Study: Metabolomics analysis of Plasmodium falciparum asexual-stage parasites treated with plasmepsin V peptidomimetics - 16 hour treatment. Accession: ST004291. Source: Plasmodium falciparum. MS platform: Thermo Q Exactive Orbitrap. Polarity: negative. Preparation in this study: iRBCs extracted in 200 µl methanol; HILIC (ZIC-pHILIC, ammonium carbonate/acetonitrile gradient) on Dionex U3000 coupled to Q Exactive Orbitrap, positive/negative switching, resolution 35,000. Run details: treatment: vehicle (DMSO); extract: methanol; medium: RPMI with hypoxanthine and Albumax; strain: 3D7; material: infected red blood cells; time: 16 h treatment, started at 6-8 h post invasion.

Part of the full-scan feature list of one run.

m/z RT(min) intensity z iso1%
845.730 2.99 7.3e4 - -
548.827 2.99 7.1e4 - -
420.877 2.99 7.0e4 - -
100.974 2.99 6.7e4 - -
233.103 3.00 9.8e4 - -
238.109 3.00 6.3e4 - -
866.720 3.02 1.1e5 - -
984.174 3.02 6.0e4 - -
1037.156 3.02 5.7e4 - -
163.963 3.02 5.0e4 - -
91.639 3.04 9.2e4 - -
928.720 3.04 6.2e4 - -
822.756 3.05 1.0e5 - -
1071.978 3.05 8.6e4 - -
207.139 3.05 6.1e4 - -
348.888 3.07 2.0e5 - -
613.300 3.07 1.3e5 - -
228.908 3.07 1.3e5 - -
442.863 3.07 1.2e5 - -
661.452 3.07 9.2e4 - -
898.210 3.07 6.4e4 - -
94.981 3.08 2.6e5 - -
833.744 3.08 1.3e5 - -
716.791 3.08 1.2e5 - -
758.777 3.08 1.1e5 - -
115.076 3.08 8.3e4 - -
732.094 3.10 2.0e5 - -
789.406 3.10 1.9e5 - -
694.808 3.10 1.3e5 - -
1056.652 3.10 9.4e4 - -
614.802 3.10 9.1e4 - -
972.683 3.10 7.2e4 - -
853.753 3.10 6.8e4 - -
228.970 3.10 6.6e4 - -
736.800 3.12 1.1e5 - -
772.748 3.12 6.4e4 - -
325.904 3.12 6.3e4 - -
212.075 3.12 6.0e4 - -
96.970 3.12 5.3e4 - -
101.989 3.13 1.4e5 - -
855.731 3.13 1.3e5 - -
648.119 3.13 9.6e4 - -
188.906 3.13 7.9e4 - -
379.890 3.13 6.5e4 - -
817.400 3.13 6.4e4 - -
970.690 3.15 1.4e5 - -
747.790 3.15 1.1e5 - -
864.729 3.15 1.1e5 - -
188.962 3.15 7.8e4 - -
919.700 3.15 7.2e4 - -
683.441 3.16 2.6e5 - -
220.147 3.16 6.1e4 - -
515.851 3.18 1.1e5 - -
517.276 3.18 6.5e4 - -
233.155 3.18 6.2e4 - -
780.761 3.21 1.5e5 - -
560.317 3.21 9.8e4 2 89
739.263 3.23 1.3e5 - -
188.917 3.23 8.0e4 - -
142.982 3.23 7.6e4 - -
100.993 3.23 7.1e4 - -
504.858 3.23 6.9e4 - -
663.808 3.24 1.3e5 - -
91.639 3.24 8.8e4 - -
121.030 3.24 6.5e4 - -
185.112 3.24 6.0e4 - -
122.978 3.26 9.3e4 - -
845.730 3.26 6.5e4 - -
250.037 3.26 6.2e4 - -
1015.678 3.26 6.1e4 - -
610.825 3.28 1.4e5 - -
557.295 3.28 8.6e4 - -
169.098 3.29 1.4e5 - -
124.972 3.29 1.3e5 - -
188.973 3.29 1.2e5 - -
228.976 3.29 1.1e5 - -
294.938 3.29 8.1e4 - -
122.985 3.29 6.5e4 - -
122.976 3.31 8.8e4 - -
864.735 3.31 7.5e4 - -
769.772 3.32 9.3e4 - -
228.901 3.32 7.6e4 - -
746.756 3.32 6.1e4 - -
641.825 3.34 1.2e5 - -
557.842 3.34 1.1e5 - -
420.877 3.34 1.0e5 - -
860.382 3.36 8.5e4 - -
984.177 3.36 7.8e4 - -
845.233 3.36 7.7e4 - -
1089.637 3.36 7.0e4 - -
783.463 3.36 6.7e4 - -
91.638 3.37 8.1e4 - -
1120.632 3.37 8.1e4 - -
719.096 3.37 6.7e4 - -
1085.310 3.37 6.5e4 - -
932.695 3.37 6.3e4 - -
188.954 3.39 1.4e5 - -
400.922 3.39 5.7e4 - -
838.395 3.39 5.6e4 - -
524.870 3.40 8.4e4 - -
206.988 3.40 5.7e4 - -
188.911 3.42 1.3e5 - -
188.973 3.42 1.0e5 - -
228.894 3.42 1.0e5 - -
122.952 3.42 1.0e5 - -
100.974 3.42 7.9e4 - -
122.984 3.42 7.6e4 - -
100.998 3.42 6.6e4 - -
188.963 3.44 9.4e4 - -
652.818 3.44 7.6e4 - -
91.639 3.44 7.4e4 - -
112.986 3.44 6.8e4 - -
101.061 3.45 9.9e4 - -
906.736 3.45 9.1e4 - -
100.979 3.45 8.2e4 - -
171.139 3.45 6.8e4 - -
390.379 3.45 6.3e4 - -
122.958 3.47 1.1e5 - -
224.166 3.47 1.0e5 - -
122.000 3.48 1.0e5 - -
239.140 3.51 1.1e5 - -
116.929 3.53 2.5e5 - -
537.385 3.53 1.9e5 - -
679.508 3.53 1.3e5 - -
775.637 3.53 1.0e5 - -
896.507 3.55 1.9e5 - -
943.514 3.55 1.6e5 - -
1023.463 3.55 1.4e5 - -
569.267 3.55 1.2e5 - -
87.618 3.55 5.3e4 - -
402.746 3.56 1.7e5 - -
779.454 3.56 1.5e5 - -
748.512 3.56 9.5e4 - -
95.281 3.56 6.2e4 - -
237.124 3.58 2.8e5 - -
715.476 3.58 2.8e5 - -
537.889 3.58 2.2e5 - -
726.515 3.58 1.9e5 - -
1044.440 3.58 1.9e5 - -
804.483 3.58 1.7e5 - -
93.286 3.58 5.6e4 - -
87.618 3.59 2.5e5 - -
98.397 3.59 2.3e5 - -
89.837 3.59 2.0e5 - -
1046.455 3.59 2.0e5 - -
910.555 3.59 1.8e5 - -
751.534 3.59 9.2e4 - -
944.527 3.61 2.6e5 - -
670.457 3.61 2.3e5 - -
727.461 3.61 1.8e5 - -
314.188 3.61 1.1e5 - -
848.544 3.61 1.0e5 - -
95.170 3.61 7.6e4 - -
720.473 3.62 2.9e5 - -
415.753 3.62 2.6e5 - -
796.511 3.62 2.3e5 - -
98.508 3.62 1.2e5 - -
1024.477 3.62 1.1e5 - -
93.063 3.64 2.8e5 - -
709.521 3.64 2.5e5 - -
359.230 3.64 2.4e5 - -
93.173 3.64 1.1e5 - -
92.725 3.65 2.7e5 - -
92.615 3.65 2.6e5 - -
645.452 3.65 2.2e5 - -
708.507 3.65 1.5e5 - -
95.282 3.65 1.5e5 - -
92.836 3.65 1.5e5 - -
93.287 3.65 1.4e5 - -
92.501 3.65 1.3e5 - -
87.730 3.65 1.2e5 - -
411.769 3.65 1.2e5 - -
735.534 3.65 1.2e5 - -
87.394 3.65 9.9e4 - -
912.575 3.67 2.5e5 - -
962.477 3.67 2.4e5 - -
914.480 3.67 2.4e5 - -
865.583 3.67 1.9e5 - -
623.492 3.67 1.6e5 - -
294.921 3.67 1.3e5 - -
479.320 3.67 1.2e5 - -
387.185 3.67 1.0e5 - -
294.886 3.67 9.8e4 - -
95.170 3.67 9.7e4 - -
493.336 3.68 2.6e5 - -
693.453 3.68 2.6e5 1 56
367.358 3.68 1.5e5 - -
225.149 3.68 1.2e5 - -
832.430 3.68 1.1e5 - -
89.949 3.68 1.0e5 - -
101.835 3.68 9.0e4 - -
380.761 3.70 2.5e5 - -
92.613 3.70 7.9e4 - -
911.566 3.71 2.5e5 - -
353.343 3.71 1.3e5 - -
98.508 3.71 1.0e5 - -
778.517 3.71 1.0e5 - -
379.754 3.73 2.3e5 - -
208.954 3.74 2.4e5 - -
773.536 3.74 2.3e5 - -
303.200 3.74 1.3e5 - -
87.730 3.74 8.2e4 - -
305.249 3.76 2.9e5 - -
339.327 3.76 2.5e5 - -
309.173 3.76 1.2e5 - -
298.943 3.76 1.1e5 - -
239.060 3.78 2.9e5 - -
309.280 3.78 1.6e5 - -
100.989 3.78 8.0e4 - -
248.582 3.79 2.5e5 - -
673.635 3.79 1.6e5 - -
144.982 3.79 1.2e5 - -
643.587 3.79 1.0e5 - -
90.951 3.81 9.4e4 - -
154.087 3.81 6.9e4 - -
165.041 3.82 2.8e5 - -
780.588 3.82 2.5e5 - -
712.297 3.82 2.1e5 - -
313.078 3.82 1.1e5 - -
91.176 3.82 8.1e4 - -
672.630 3.84 3.0e5 - -
642.584 3.84 2.3e5 - -
299.259 3.84 9.6e4 - -
727.547 3.84 7.8e4 - -
869.575 3.85 2.1e5 - -
255.255 3.85 2.0e5 - -
846.506 3.85 1.0e5 - -
91.064 3.85 6.1e4 - -
277.181 3.87 2.5e5 - -
736.492 3.87 2.3e5 - -
725.527 3.87 2.1e5 - -
848.513 3.87 2.0e5 - -
295.264 3.87 1.7e5 - -
93.620 3.87 8.4e4 - -
718.532 3.88 2.6e5 - -
768.360 3.88 2.4e5 1 27
754.570 3.88 7.7e4 - -
186.972 3.88 6.9e4 - -
928.553 3.90 2.0e5 - -
271.228 3.90 1.6e5 - -
241.072 3.90 1.6e5 - -
92.728 3.90 9.6e4 - -
620.599 3.91 2.9e5 1 44
239.202 3.91 2.1e5 - -
849.607 3.91 2.1e5 - -
101.061 3.91 1.6e5 - -
269.212 3.91 8.8e4 - -
284.251 3.91 8.4e4 - -
225.173 3.91 7.9e4 - -
221.155 3.93 2.5e5 - -
565.540 3.93 2.1e5 - -
90.953 3.93 2.0e5 - -
823.584 3.93 1.8e5 - -
91.177 3.93 1.7e5 - -
220.147 3.93 1.4e5 - -
314.918 3.93 6.9e4 - -
85.173 3.93 6.0e4 - -
793.551 3.94 2.2e5 - -
592.567 3.94 2.1e5 - -
674.647 3.94 2.0e5 - -
712.494 3.94 1.9e5 - -
188.957 3.94 1.6e5 - -
301.217 3.94 1.5e5 - -
91.288 3.94 6.0e4 - -
221.082 3.96 2.9e5 - -
236.106 3.96 2.2e5 - -
299.201 3.96 1.5e5 - -
309.172 3.96 1.4e5 - -
633.602 3.96 1.4e5 - -
535.311 3.96 1.3e5 - -
100.989 3.96 8.4e4 - -
93.620 3.96 7.7e4 - -
952.554 3.96 7.0e4 - -
726.544 3.97 2.1e5 - -
924.523 3.97 2.1e5 1 51
753.562 3.97 2.0e5 - -
688.495 3.97 1.4e5 - -
840.545 3.99 2.8e5 - -
566.551 3.99 2.0e5 - -
850.522 3.99 1.9e5 - -
418.270 3.99 6.7e4 - -
122.977 3.99 4.9e4 - -
816.543 4.00 2.8e5 1 47
544.268 4.00 1.4e5 - -
193.051 4.00 1.3e5 - -
848.521 4.00 6.3e4 - -
822.493 4.02 2.9e5 - -
800.506 4.02 2.4e5 - -
524.299 4.02 2.0e5 - -
223.110 4.02 2.0e5 - -
342.140 4.02 1.3e5 - -
720.497 4.02 1.2e5 - -
495.293 4.02 6.7e4 - -
143.035 4.02 5.9e4 - -
91.177 4.03 1.4e5 - -
277.144 4.05 1.4e5 - -
188.922 4.05 1.4e5 - -
660.631 4.05 1.1e5 - -
91.064 4.05 6.4e4 - -
845.646 4.06 1.4e5 - -
950.539 4.06 1.1e5 - -
269.129 4.06 1.1e5 - -
206.163 4.06 1.1e5 - -
568.267 4.06 6.0e4 - -
358.154 4.08 1.4e5 - -
337.331 4.08 9.8e4 - -
877.698 4.08 5.7e4 - -
846.502 4.10 1.1e5 - -
283.109 4.10 9.9e4 - -
280.265 4.10 4.8e4 - -
254.103 4.11 2.3e5 - -
872.666 4.11 1.8e5 - -
930.569 4.11 1.4e5 - -
801.511 4.11 1.1e5 - -
673.634 4.11 1.0e5 - -
929.556 4.11 8.9e4 - -
716.464 4.11 5.6e4 - -
268.083 4.13 2.1e5 - -
91.177 4.13 1.2e5 - -
387.157 4.13 9.7e4 - -
334.880 4.13 6.7e4 - -
241.072 4.13 6.4e4 - -
235.170 4.13 5.9e4 - -
184.142 4.13 5.4e4 - -
209.095 4.14 2.0e5 - -
228.951 4.16 8.3e4 - -
157.051 4.16 4.7e4 - -
791.598 4.17 2.7e5 - -
238.109 4.17 1.7e5 - -
371.125 4.17 1.6e5 - -
781.597 4.17 5.4e4 - -
368.384 4.19 1.3e5 2 43
90.061 4.19 1.0e5 - -
350.138 4.19 8.9e4 - -
871.662 4.20 2.7e5 - -
169.123 4.20 2.4e5 - -
1010.521 4.20 1.0e5 - -
417.767 4.20 9.1e4 - -
957.657 4.22 1.1e5 - -
335.133 4.22 9.8e4 - -
327.135 4.23 1.6e5 - -
616.472 4.23 1.4e5 1 37
851.529 4.23 9.2e4 - -
143.102 4.23 5.5e4 - -
785.544 4.25 1.4e5 - -
571.338 4.25 1.1e5 - -
122.977 4.25 9.7e4 - -
188.917 4.25 7.6e4 - -
201.114 4.25 5.2e4 - -
424.343 4.27 1.2e5 - -
238.596 4.27 1.1e5 - -
348.888 4.27 5.2e4 - -
612.390 4.28 2.6e5 1 47
501.282 4.28 1.3e5 - -
330.120 4.28 1.1e5 - -
789.577 4.28 1.1e5 - -
528.310 4.28 9.5e4 - -
650.637 4.28 9.1e4 - -
280.265 4.28 8.8e4 - -
450.168 4.28 8.1e4 - -
206.960 4.28 6.1e4 - -
143.114 4.28 5.1e4 - -
606.340 4.30 2.6e5 - -
173.118 4.30 2.2e5 - -
359.125 4.30 1.0e5 - -
674.489 4.30 5.1e4 - -
327.117 4.31 1.8e5 - -
604.325 4.31 1.5e5 - -
459.250 4.33 1.6e5 - -
165.041 4.33 1.3e5 - -
872.597 4.33 1.0e5 - -
426.359 4.33 9.0e4 - -
584.260 4.33 9.0e4 - -
437.266 4.34 2.0e5 - -
461.332 4.34 1.3e5 - -
464.315 4.34 1.2e5 - -
329.115 4.34 8.6e4 - -
498.261 4.34 5.3e4 - -
572.342 4.36 1.5e5 - -
666.325 4.36 1.5e5 - -
484.328 4.36 1.4e5 - -
115.076 4.36 9.9e4 - -
847.537 4.36 9.0e4 - -
568.363 4.36 8.3e4 - -
688.308 4.36 5.2e4 - -
690.323 4.37 2.9e5 1 36
540.330 4.37 2.4e5 - -
480.309 4.37 1.8e5 - -
448.307 4.37 1.6e5 - -
489.363 4.37 1.4e5 - -
436.284 4.37 1.3e5 - -
712.304 4.37 1.2e5 - -
341.115 4.37 1.1e5 - -
227.167 4.37 9.4e4 - -
607.343 4.37 8.6e4 - -
522.261 4.37 8.1e4 - -
242.176 4.39 2.8e5 - -
544.310 4.39 2.3e5 - -
558.332 4.39 2.1e5 - -
435.252 4.39 1.1e5 - -
